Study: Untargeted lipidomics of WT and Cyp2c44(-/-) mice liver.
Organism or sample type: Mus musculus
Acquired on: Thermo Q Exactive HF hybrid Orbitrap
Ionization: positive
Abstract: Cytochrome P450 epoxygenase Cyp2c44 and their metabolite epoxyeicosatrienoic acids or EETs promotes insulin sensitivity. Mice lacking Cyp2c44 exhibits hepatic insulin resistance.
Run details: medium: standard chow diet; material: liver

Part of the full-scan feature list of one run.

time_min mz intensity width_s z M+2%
9.43 861.7416 2.6e6 7 - -
9.43 949.7835 1.7e6 4 1 -
9.43 734.6317 1.6e6 8 1 -
9.43 555.4401 1.3e6 9 - -
9.43 1517.3462 1.2e6 4 1 103
9.43 912.7107 1.1e6 6 - -
9.43 818.8350 1.1e6 6 1 -
9.43 772.6503 9.7e5 5 - -
9.44 497.4712 5.4e6 4 1 -
9.44 746.6303 4.3e6 5 1 -
9.44 682.5987 2.5e6 4 1 -
9.44 700.6245 1.6e6 6 - -
9.44 1488.9888 1.6e6 4 1 -
9.44 1438.9700 1.6e6 5 1 -
9.44 1492.3324 1.2e6 3 1 74
9.44 923.7713 1.1e6 5 1 -
9.46 964.7389 3.7e6 5 1 -
9.46 654.6036 3.4e6 4 1 -
9.46 804.6843 2.9e6 4 1 29
9.46 1023.8105 2.2e6 4 1 -
9.46 383.3304 2.2e6 5 1 -
9.46 1049.8274 1.7e6 4 - -
9.46 680.6201 1.6e6 5 - -
9.46 1006.7840 1.2e6 4 1 -
9.46 1447.9623 9.2e5 3 - -
9.47 1040.7702 8.9e6 4 1 30
9.47 651.6485 8.6e6 3 1 -
9.47 872.7096 6.0e6 4 1 -
9.47 862.6937 5.1e6 5 1 -
9.47 908.7876 4.1e6 6 1 14
9.47 1258.2331 2.5e6 4 1 -
9.47 778.8023 1.9e6 4 1 -
9.47 836.6791 1.8e6 7 - -
9.47 1054.2995 1.4e6 3 1 88
9.47 876.8780 1.2e6 6 1 -
9.47 647.5057 1.1e6 3 1 -
9.47 988.7920 1.0e6 8 1 -
9.48 914.7247 8.9e6 5 1 -
9.48 937.7697 7.7e6 7 - -
9.48 846.6954 7.5e6 4 1 15
9.48 888.7099 6.6e6 5 1 -
9.48 447.3462 6.2e6 51 - -
9.48 812.6798 5.4e6 3 1 29
9.48 855.7447 4.9e6 4 1 -
9.48 202.2161 4.2e6 7 - -
9.48 786.6612 4.1e6 6 - -
9.48 964.7949 4.0e6 6 1 -
9.48 934.8054 3.6e6 6 1 16
9.48 963.7865 3.1e6 7 - -
9.48 881.7612 2.3e6 6 1 -
9.48 810.6639 2.0e6 7 1 -
9.48 958.8046 1.6e6 7 1 -
9.48 730.6136 1.4e6 5 1 -
9.48 1453.9903 1.1e6 4 - -
9.48 824.6790 1.1e6 4 1 -
9.48 900.7687 1.1e6 5 1 -
9.48 644.6353 9.8e5 3 - -
9.48 960.8199 9.7e5 6 1 -
9.48 461.3619 9.5e5 40 - -
9.49 1491.0028 9.6e6 3 1 -
9.49 668.6557 9.1e6 3 1 -
9.49 748.7922 6.2e6 4 1 -
9.49 760.6459 5.7e6 4 1 -
9.49 864.7661 5.6e6 4 1 -
9.49 696.6155 5.4e6 3 1 26
9.49 828.6519 4.0e6 3 1 -
9.49 798.6624 3.5e6 4 1 29
9.49 748.6462 2.9e6 5 1 -
9.49 557.4560 1.4e6 7 - -
9.49 283.2055 1.4e6 8 - -
9.49 999.8088 1.2e6 4 - -
9.49 902.7261 1.0e6 4 - -
9.51 720.6509 2.7e6 4 1 -
9.51 1043.7870 2.0e6 3 - -
9.51 1414.9699 1.6e6 3 - -
9.51 671.5754 1.4e6 4 1 -
9.51 573.4513 1.3e6 6 1 -
9.51 573.4875 1.3e6 2 - -
9.52 642.6038 8.9e6 4 1 11
9.52 1449.9760 4.6e6 4 1 -
9.52 1016.7698 2.5e6 8 1 -
9.52 678.6399 2.2e6 2 - -
9.52 607.5649 1.7e6 2 - -
9.52 370.3548 1.4e6 10 - -
9.53 843.7326 5.9e6 5 1 17
9.53 626.6087 2.6e6 5 1 -
9.53 609.5823 1.5e6 3 - -
9.55 227.1791 6.0e6 4 1 -
9.55 270.3223 5.4e6 6 - -
9.55 268.1365 5.1e6 6 - -
9.55 367.3358 3.7e6 6 1 -
9.55 214.1715 2.7e6 5 - -
9.55 200.1508 1.6e6 5 - -
9.55 241.1945 1.1e6 5 - -
9.57 736.6462 8.4e6 4 1 -
9.57 268.1280 4.9e6 7 - -
9.57 270.3308 4.8e6 7 - -
9.57 300.9922 3.2e6 9 - -
9.57 793.6876 2.8e6 5 1 -
9.57 203.4108 2.6e6 5 - -
9.57 203.4168 1.7e6 4 - -
9.57 806.6904 1.2e6 4 - -
9.57 682.6138 1.2e6 5 1 -
9.57 676.6618 1.0e6 5 - -
9.57 652.6245 1.0e6 5 - -
9.58 1493.0182 8.4e6 5 1 -
9.58 915.7849 7.3e6 5 - -
9.58 369.3512 4.9e6 10 - -
9.58 863.7558 2.7e6 5 - -
9.58 710.6301 1.8e6 6 1 -
9.58 871.7393 1.6e6 4 - -
9.58 860.8811 1.6e6 4 1 -
9.58 872.7432 1.5e6 4 - -
9.58 535.3776 1.1e6 4 - -
9.58 687.5730 9.1e5 7 - -
9.58 842.6671 9.1e5 4 - -
9.60 762.6617 7.9e6 6 1 -
9.60 295.2267 5.1e6 4 - -
9.60 918.8112 3.9e6 5 1 20
9.60 774.6621 3.7e6 5 1 -
9.60 980.7700 3.6e6 5 1 -
9.60 1018.7854 3.2e6 5 1 -
9.60 910.7511 3.1e6 5 1 -
9.60 1519.0313 1.7e6 4 - -
9.60 820.8492 1.5e6 4 1 -
9.60 884.7369 1.5e6 9 1 -
9.60 918.9239 1.3e6 13 1 -
9.60 680.5985 1.3e6 4 - -
9.60 894.8021 1.2e6 7 - -
9.60 858.7197 1.0e6 3 - -
9.60 902.7816 1.0e6 4 1 -
9.60 944.8182 9.7e5 8 - -
9.60 832.7077 9.3e5 5 - -
9.62 815.6987 8.8e6 9 - -
9.62 1575.3605 2.3e6 4 1 56
9.62 383.3304 1.6e6 6 1 -
9.62 1525.3424 1.4e6 3 - -
9.62 235.6844 1.1e6 4 - -
9.62 967.8146 1.1e6 15 - -
9.63 1443.0024 6.8e6 5 1 -
9.63 750.6617 3.7e6 6 1 -
9.63 1451.9909 3.5e6 6 1 47
9.63 724.6459 2.9e6 5 1 -
9.63 874.7258 2.7e6 4 - -
9.63 826.6962 1.3e6 6 1 -
9.63 853.7120 1.2e6 9 - -
9.63 928.7409 1.2e6 6 1 -
9.63 1044.7988 9.7e5 4 1 -
9.64 601.5188 6.5e6 6 1 -
9.64 878.7254 4.9e6 6 1 -
9.64 790.8395 2.2e6 7 1 26
9.64 646.6503 2.1e6 5 - -
9.64 627.5357 1.4e6 6 - -
9.64 1417.9919 1.3e6 4 - -
9.64 851.6928 8.9e5 5 - -
9.64 1479.0128 8.7e5 4 - -
9.66 930.7549 5.5e6 7 1 -
9.66 904.7411 4.7e6 7 1 -
9.66 203.1792 4.3e6 5 - -
9.66 954.7550 3.8e6 4 1 -
9.66 776.6775 1.8e6 8 1 -
9.66 722.6656 1.6e6 5 - -
9.66 680.6559 1.3e6 4 - -
9.66 838.7304 1.3e6 6 - -
9.66 1521.0496 9.5e5 4 - -
9.68 610.6141 5.5e6 4 1 -
9.68 828.7103 3.6e6 8 1 -
9.68 696.6510 2.6e6 4 1 -
9.68 539.4453 2.4e6 16 1 -
9.68 852.7086 1.9e6 8 - -
9.68 654.6389 1.3e6 4 - -
9.69 738.6612 5.7e6 5 1 -
9.69 864.7673 4.8e6 6 1 -
9.69 942.8070 3.1e6 6 1 -
9.69 764.5234 3.0e6 6 1 -
9.69 229.6844 3.0e6 7 - -
9.69 902.9307 2.7e6 4 1 -
9.69 834.7192 2.3e6 5 - -
9.69 229.6919 2.2e6 7 - -
9.69 497.4703 2.1e6 3 - -
9.69 229.9353 2.0e6 6 - -
9.69 888.9138 1.9e6 5 1 -
9.69 229.9426 1.4e6 6 - -
9.69 430.3755 1.4e6 17 - -
9.69 790.5387 1.2e6 9 - -
9.69 223.1807 1.2e6 7 - -
9.69 445.3671 1.0e6 12 - -
9.71 854.7258 5.1e6 8 1 -
9.71 236.1881 4.2e6 5 - -
9.71 860.7377 3.1e6 5 1 -
9.71 802.6931 3.0e6 8 - -
9.71 236.4389 2.9e6 5 - -
9.71 236.1958 2.9e6 5 - -
9.71 236.4466 2.0e6 5 - -
9.71 636.6659 1.5e6 4 - -
9.71 951.9957 1.3e6 4 - -
9.71 961.9717 1.1e6 6 - -
9.73 912.7676 7.0e6 6 1 -
9.73 956.7694 5.3e6 7 1 -
9.73 982.7826 2.4e6 9 1 -
9.73 213.1635 2.4e6 5 - -
9.73 553.4961 2.3e6 5 - -
9.73 678.6765 1.8e6 5 - -
9.73 201.1633 1.6e6 6 - -
9.73 1455.0085 1.5e6 7 - -
9.73 793.7009 1.4e6 5 - -
9.73 242.1880 1.3e6 7 - -
9.73 862.8950 1.1e6 5 - -
9.73 960.9703 1.1e6 10 - -
9.73 552.4874 1.0e6 10 - -
9.73 242.4390 9.8e5 7 - -
9.73 242.1958 8.8e5 7 - -
9.73 367.3357 8.7e5 4 - -
9.75 1498.0528 6.3e6 5 1 20
9.75 1445.0176 5.6e6 5 1 37
9.75 1352.3705 2.0e6 4 - -
9.76 778.6930 4.0e6 5 1 -
9.76 813.8411 1.2e6 4 - -
9.76 1418.9993 1.1e6 4 - -
9.77 285.2210 9.4e6 5 1 -
9.77 1022.8162 7.2e6 5 1 29
9.77 804.7097 5.8e6 6 1 14
9.77 267.2106 5.5e6 6 1 -
9.77 918.8090 5.3e6 4 - -
9.77 958.7830 4.8e6 6 1 -
9.77 832.8865 4.7e6 4 1 -
9.77 429.3721 3.8e6 18 - -
9.77 682.6133 2.2e6 4 - -
9.77 803.6947 1.9e6 12 - -
9.77 752.6750 1.6e6 4 - -
9.77 217.1808 1.6e6 7 - -
9.77 378.2115 1.5e6 11 - -
9.77 984.7989 1.3e6 10 1 -
9.77 242.6918 1.2e6 4 - -
9.77 217.1875 1.2e6 8 - -
9.77 551.4815 1.1e6 7 - -
9.77 217.4317 9.6e5 7 - -
9.77 242.9429 8.6e5 4 - -
9.79 203.1791 4.6e6 5 - -
9.79 223.6845 3.8e6 9 - -
9.79 223.6915 2.6e6 9 - -
9.79 223.9354 2.5e6 9 - -
9.79 300.9887 2.0e6 19 - -
9.79 569.4928 1.8e6 14 1 -
9.79 930.9628 1.7e6 6 1 -
9.79 866.7783 1.7e6 4 1 -
9.79 813.6862 1.2e6 19 - -
9.79 948.9726 9.0e5 9 - -
9.81 303.2316 2.7e6 14 1 -
9.81 862.7540 2.3e6 4 1 -
9.81 944.9725 2.0e6 4 1 -
9.81 223.9424 1.7e6 9 - -
9.81 1311.0635 1.6e6 9 1 -
9.81 573.4869 1.1e6 5 - -
9.81 894.2591 9.6e5 5 - -
9.81 1337.0789 8.8e5 8 1 -
9.82 766.6941 4.0e6 5 1 -
9.82 821.7315 2.9e6 5 - -
9.82 752.6329 2.8e6 4 1 -
9.82 236.6917 2.7e6 6 - -
9.82 236.9428 1.9e6 5 - -
9.82 236.6995 1.9e6 5 - -
9.82 896.2766 1.3e6 4 - -
9.82 236.9503 1.3e6 6 - -
9.82 913.8495 1.2e6 5 - -
9.82 211.1808 1.2e6 6 - -
9.82 211.1871 9.8e5 5 - -
9.82 946.2469 8.7e5 7 - -
9.84 230.1883 7.9e6 7 - -
9.84 230.1957 5.5e6 6 - -
9.84 230.4391 5.2e6 6 - -
9.84 230.4464 3.5e6 7 - -
9.84 1448.0308 1.2e6 7 - -
9.86 217.6846 3.5e6 7 - -
9.86 889.7726 2.6e6 6 - -
9.86 927.7265 2.5e6 4 - -
9.86 217.6915 2.5e6 7 - -
9.86 913.8961 2.5e6 4 - -
9.86 638.6439 2.4e6 5 1 -
9.86 217.9355 2.1e6 7 - -
9.86 914.8879 1.7e6 4 - -
9.86 928.7422 1.7e6 4 - -
9.86 217.9422 1.7e6 7 - -
9.86 877.1505 1.2e6 6 - -
9.86 1421.0139 9.2e5 7 - -
9.88 1025.8345 1.5e6 9 1 -
9.88 768.5535 1.4e6 5 1 -
9.88 871.2338 1.2e6 7 - -
9.89 806.7251 7.0e6 4 1 -
9.89 230.6916 5.2e6 6 - -
9.89 960.7983 3.6e6 4 1 -
9.89 230.6990 3.5e6 6 - -
9.89 874.9347 3.2e6 4 - -
9.89 230.9429 3.1e6 9 - -
9.89 230.9501 2.2e6 6 - -
9.89 237.1954 1.1e6 12 - -
9.89 1319.0697 1.0e6 4 - -
9.89 924.3134 1.0e6 7 - -
9.91 224.1884 6.6e6 5 - -
9.91 224.1955 4.7e6 5 - -
9.91 224.4393 4.2e6 4 - -
9.91 224.4464 3.0e6 5 - -
9.91 779.6935 2.2e6 4 1 -
9.91 897.6403 1.3e6 6 - -
9.91 1314.0822 1.2e6 5 - -
9.91 973.0000 1.0e6 4 - -
9.91 1343.0706 9.7e5 8 1 -
9.94 224.6919 5.1e6 9 - -
9.94 224.6990 3.4e6 9 - -
9.94 224.9429 2.8e6 8 - -
9.94 211.6847 2.2e6 5 - -
9.94 892.1445 2.1e6 7 - -
9.94 224.9501 1.8e6 8 - -
9.94 211.6911 1.7e6 6 - -
9.94 932.8463 1.7e6 4 1 -
9.94 1077.9315 1.6e6 5 1 -
9.94 893.1361 1.3e6 7 - -
9.94 211.9356 1.2e6 5 - -
9.94 211.9418 1.0e6 6 - -
9.94 852.9003 9.5e5 4 - -
9.96 218.1954 7.3e6 6 - -
9.96 794.7257 7.2e6 5 1 18
9.96 218.4393 5.8e6 6 - -
9.96 873.6737 5.4e6 5 - -
9.96 218.4462 4.2e6 7 - -
9.96 1051.9155 3.4e6 5 1 -
9.96 872.3075 2.7e6 8 - -
9.96 877.7825 1.6e6 5 - -
9.96 855.7477 1.5e6 7 - -
9.96 599.5038 1.3e6 7 - -
9.96 600.5062 8.8e5 5 - -
9.97 866.4171 4.5e6 7 - -
9.97 880.2132 2.7e6 6 - -
9.97 867.4070 2.6e6 6 - -
9.97 823.7488 2.2e6 6 - -
9.99 768.7079 1.4e6 4 - -
10.01 1025.8983 5.1e6 5 1 22
10.01 962.8165 4.4e6 4 1 -
10.01 231.1957 4.0e6 4 - -
10.01 1295.0714 3.9e6 4 1 -
10.01 231.2032 2.7e6 4 - -
10.01 231.4468 2.4e6 4 - -
10.01 207.1740 2.3e6 4 - -
10.01 231.4541 1.7e6 4 - -
10.01 1321.0877 1.7e6 4 1 -
10.01 300.9948 1.6e6 12 - -
10.01 979.8435 1.3e6 5 - -
10.01 354.2846 1.2e6 6 - -
10.02 808.7408 4.9e6 4 - -
10.02 1002.8474 3.1e6 5 1 -
10.04 225.1959 5.4e6 6 - -
10.04 225.2030 3.7e6 6 - -
10.04 225.4469 3.4e6 5 - -
10.04 225.4540 2.5e6 4 - -
10.04 1039.9154 2.3e6 4 - -
10.04 902.2939 1.2e6 12 - -
10.06 874.2956 2.8e6 7 - -
10.07 218.9434 7.6e6 7 - -
10.07 601.5179 3.1e6 7 1 -
10.07 1079.9419 3.0e6 6 1 -
10.07 857.7600 1.9e6 6 - -
10.07 774.7324 1.1e6 4 - -
10.09 218.6994 7.3e6 7 - -
10.09 829.7999 6.3e6 6 1 18
10.09 218.9501 4.7e6 7 - -
10.09 575.5027 4.1e6 7 1 -
10.11 796.7414 9.7e6 4 1 -
10.11 212.1887 3.5e6 6 - -
10.11 212.1953 2.6e6 5 - -
10.11 212.4395 1.9e6 6 - -
10.11 212.4460 1.5e6 5 - -
10.12 886.8602 5.0e6 5 1 -
10.12 964.8295 3.1e6 4 - -
10.12 1297.0838 2.7e6 4 1 -
10.12 912.8751 1.7e6 5 - -
10.14 860.8459 6.1e6 4 1 -
10.14 810.7550 5.1e6 4 1 -
10.14 940.8291 4.8e6 5 1 -
10.14 1004.8665 4.1e6 5 1 -
10.14 429.3721 3.3e6 23 - -
10.14 1067.9434 3.1e6 4 - -
10.14 922.7854 3.1e6 5 - -
10.14 231.7000 2.0e6 5 - -
10.14 966.8494 1.8e6 10 1 -
10.14 858.7942 1.6e6 9 - -
10.14 231.9509 1.4e6 4 - -
10.14 231.7072 1.3e6 4 - -
10.14 231.9580 8.7e5 4 - -
10.16 778.7631 3.5e6 4 - -
10.16 232.2034 1.1e6 5 - -
10.17 219.2032 7.5e6 6 - -
10.17 906.8287 5.4e6 5 - -
10.17 603.5334 4.8e6 5 1 -
10.17 225.6999 4.7e6 5 - -
10.17 219.4540 4.5e6 6 - -
10.17 876.3255 3.3e6 8 - -
10.17 225.7070 3.1e6 5 - -
10.17 225.9507 2.9e6 4 - -
10.17 225.9579 2.0e6 4 - -
10.17 881.8150 1.4e6 5 - -
